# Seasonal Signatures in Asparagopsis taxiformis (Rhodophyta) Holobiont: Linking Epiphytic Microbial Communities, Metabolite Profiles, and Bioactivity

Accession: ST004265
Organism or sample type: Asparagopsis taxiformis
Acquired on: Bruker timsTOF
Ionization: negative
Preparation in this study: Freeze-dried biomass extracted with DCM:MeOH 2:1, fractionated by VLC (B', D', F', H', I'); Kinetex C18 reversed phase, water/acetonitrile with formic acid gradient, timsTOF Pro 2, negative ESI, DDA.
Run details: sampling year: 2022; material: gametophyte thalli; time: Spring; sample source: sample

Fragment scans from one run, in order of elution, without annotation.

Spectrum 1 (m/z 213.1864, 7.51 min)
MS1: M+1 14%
213.187:100%

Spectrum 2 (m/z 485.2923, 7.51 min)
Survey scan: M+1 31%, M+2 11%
101.024:100%
175.059:62%
283.245:69%
327.238:40%
440.147:37%

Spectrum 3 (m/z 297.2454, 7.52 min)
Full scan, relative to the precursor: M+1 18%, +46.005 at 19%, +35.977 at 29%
221.068:10%
297.243:100%

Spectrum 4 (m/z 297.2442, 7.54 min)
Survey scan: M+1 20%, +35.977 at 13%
213.151:6%
237.189:5%
279.235:18%
297.246:100%

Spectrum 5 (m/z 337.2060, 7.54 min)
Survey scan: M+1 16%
337.176:11%
337.207:100%

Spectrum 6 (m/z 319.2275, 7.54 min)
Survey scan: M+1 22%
319.229:100%

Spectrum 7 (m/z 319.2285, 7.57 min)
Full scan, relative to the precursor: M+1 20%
319.228:100%

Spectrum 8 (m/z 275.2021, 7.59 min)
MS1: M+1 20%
275.198:100%

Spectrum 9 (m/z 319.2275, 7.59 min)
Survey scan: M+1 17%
317.205:4%
319.229:100%

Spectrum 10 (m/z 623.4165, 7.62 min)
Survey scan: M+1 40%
126.904:19%
623.417:100%

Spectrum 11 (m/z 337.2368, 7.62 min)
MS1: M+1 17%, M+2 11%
337.206:100%

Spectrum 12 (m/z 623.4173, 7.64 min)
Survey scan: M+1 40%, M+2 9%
106.069:10%
126.905:23%
297.240:9%
623.419:100%

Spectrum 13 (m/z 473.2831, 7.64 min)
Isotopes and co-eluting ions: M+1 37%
126.906:9%
205.158:5%
391.288:8%
473.283:100%

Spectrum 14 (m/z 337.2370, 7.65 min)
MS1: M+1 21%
163.074:79%
209.159:81%
281.242:100%

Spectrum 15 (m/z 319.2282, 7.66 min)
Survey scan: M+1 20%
319.228:100%

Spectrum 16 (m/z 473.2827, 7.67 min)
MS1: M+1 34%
293.180:5%
473.283:100%

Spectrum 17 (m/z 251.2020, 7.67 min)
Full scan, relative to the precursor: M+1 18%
251.202:100%

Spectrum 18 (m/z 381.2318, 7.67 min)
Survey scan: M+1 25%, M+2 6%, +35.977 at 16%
222.089:17%
223.123:14%
264.161:12%
297.245:72%
298.250:28%
318.216:13%
319.226:59%
320.233:16%
321.227:21%
336.222:14%
381.232:100%

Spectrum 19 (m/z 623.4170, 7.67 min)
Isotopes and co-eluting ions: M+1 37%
126.905:16%
235.057:14%
623.418:100%

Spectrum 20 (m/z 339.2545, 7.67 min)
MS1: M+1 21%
281.246:100%
282.247:38%
295.263:38%

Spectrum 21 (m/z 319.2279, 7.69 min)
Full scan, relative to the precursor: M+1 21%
221.153:1%
259.241:1%
319.229:100%

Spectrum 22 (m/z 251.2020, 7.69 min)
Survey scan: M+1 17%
188.937:49%
251.200:100%

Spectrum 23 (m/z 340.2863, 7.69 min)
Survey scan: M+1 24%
269.194:24%
281.245:42%
296.298:67%
340.283:100%

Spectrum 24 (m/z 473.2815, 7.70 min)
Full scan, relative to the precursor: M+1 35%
411.292:10%
473.279:100%

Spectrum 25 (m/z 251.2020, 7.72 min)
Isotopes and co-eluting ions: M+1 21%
251.201:100%

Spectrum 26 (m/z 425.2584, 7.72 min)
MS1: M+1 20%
382.283:16%
425.258:100%

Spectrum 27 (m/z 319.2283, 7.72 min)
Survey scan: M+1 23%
137.060:3%
319.229:100%

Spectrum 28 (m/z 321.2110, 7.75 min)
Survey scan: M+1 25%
319.232:23%
321.212:100%

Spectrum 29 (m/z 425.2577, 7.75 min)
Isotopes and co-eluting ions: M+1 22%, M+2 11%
126.906:43%
269.243:43%
362.269:71%
380.078:43%
425.257:100%

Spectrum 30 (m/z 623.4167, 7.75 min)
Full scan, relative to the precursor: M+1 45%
101.023:6%
113.027:6%
119.036:15%
121.044:4%
126.906:7%
179.056:21%
443.354:100%
444.356:25%

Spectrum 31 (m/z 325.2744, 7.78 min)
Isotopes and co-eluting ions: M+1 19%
307.265:11%
325.277:100%

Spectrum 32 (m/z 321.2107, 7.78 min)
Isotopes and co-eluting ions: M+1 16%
320.230:100%
320.250:36%
321.212:72%

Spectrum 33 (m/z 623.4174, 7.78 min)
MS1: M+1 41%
119.035:36%
126.905:12%
179.055:42%
443.351:100%
444.356:18%
623.420:11%

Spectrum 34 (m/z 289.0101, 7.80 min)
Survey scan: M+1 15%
126.905:100%
289.010:30%

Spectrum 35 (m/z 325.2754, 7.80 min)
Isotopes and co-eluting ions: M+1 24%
155.143:19%
325.277:100%

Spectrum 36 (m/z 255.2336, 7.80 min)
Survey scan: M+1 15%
211.202:32%
255.233:100%

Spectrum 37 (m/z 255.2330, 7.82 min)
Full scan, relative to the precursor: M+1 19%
255.232:100%

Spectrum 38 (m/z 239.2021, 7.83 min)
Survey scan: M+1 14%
221.068:100%
239.202:84%

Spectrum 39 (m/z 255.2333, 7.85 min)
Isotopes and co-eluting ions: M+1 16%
255.233:100%

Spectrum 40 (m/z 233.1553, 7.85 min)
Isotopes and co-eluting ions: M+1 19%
233.155:100%

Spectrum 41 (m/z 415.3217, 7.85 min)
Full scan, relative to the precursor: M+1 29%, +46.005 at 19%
114.066:19%
255.235:22%
415.320:100%

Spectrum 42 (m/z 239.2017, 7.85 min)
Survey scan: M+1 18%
221.067:92%
239.201:100%

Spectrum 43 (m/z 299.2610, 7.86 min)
221.066:52%
239.201:48%
255.232:81%
280.238:100%
299.259:84%

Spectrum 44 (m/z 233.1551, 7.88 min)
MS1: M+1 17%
233.156:100%
233.638:7%

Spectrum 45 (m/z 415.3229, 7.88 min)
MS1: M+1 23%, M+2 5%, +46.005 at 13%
295.313:12%
415.320:100%

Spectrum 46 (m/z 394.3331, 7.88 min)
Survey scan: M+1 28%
113.062:9%
130.088:100%
350.348:10%
394.330:54%

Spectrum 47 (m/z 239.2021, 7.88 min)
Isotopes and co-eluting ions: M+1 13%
221.067:29%
239.203:100%

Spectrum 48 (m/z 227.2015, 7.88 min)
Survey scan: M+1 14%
227.201:100%

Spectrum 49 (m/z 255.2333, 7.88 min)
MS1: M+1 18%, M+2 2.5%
255.233:100%

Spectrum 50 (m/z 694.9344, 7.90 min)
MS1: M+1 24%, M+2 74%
235.084:18%
613.008:19%
615.006:21%
624.985:14%
658.949:15%
692.933:52%
694.939:100%

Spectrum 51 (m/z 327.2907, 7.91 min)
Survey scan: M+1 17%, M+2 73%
313.261:59%
327.291:100%

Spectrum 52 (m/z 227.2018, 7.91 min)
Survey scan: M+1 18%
227.203:100%

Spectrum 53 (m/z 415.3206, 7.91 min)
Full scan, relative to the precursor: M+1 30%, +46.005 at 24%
181.155:34%
415.321:100%

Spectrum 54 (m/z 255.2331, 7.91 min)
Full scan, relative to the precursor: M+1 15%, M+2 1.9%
211.198:10%
220.502:9%
255.233:100%

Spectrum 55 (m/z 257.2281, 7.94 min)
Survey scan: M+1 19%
211.201:100%

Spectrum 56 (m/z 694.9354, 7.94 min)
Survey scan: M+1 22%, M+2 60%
126.906:10%
656.958:11%
658.964:13%
692.935:37%
694.933:100%

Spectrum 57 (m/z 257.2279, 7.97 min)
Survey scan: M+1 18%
211.211:100%

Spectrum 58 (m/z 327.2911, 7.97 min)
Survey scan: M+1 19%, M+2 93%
227.205:100%
313.257:30%
327.294:71%

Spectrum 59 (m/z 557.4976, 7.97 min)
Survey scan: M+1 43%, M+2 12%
126.906:5%
227.202:100%
228.206:16%
235.081:2%

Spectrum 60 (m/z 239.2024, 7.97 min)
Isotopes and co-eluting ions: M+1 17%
169.552:38%
221.068:29%
239.204:100%
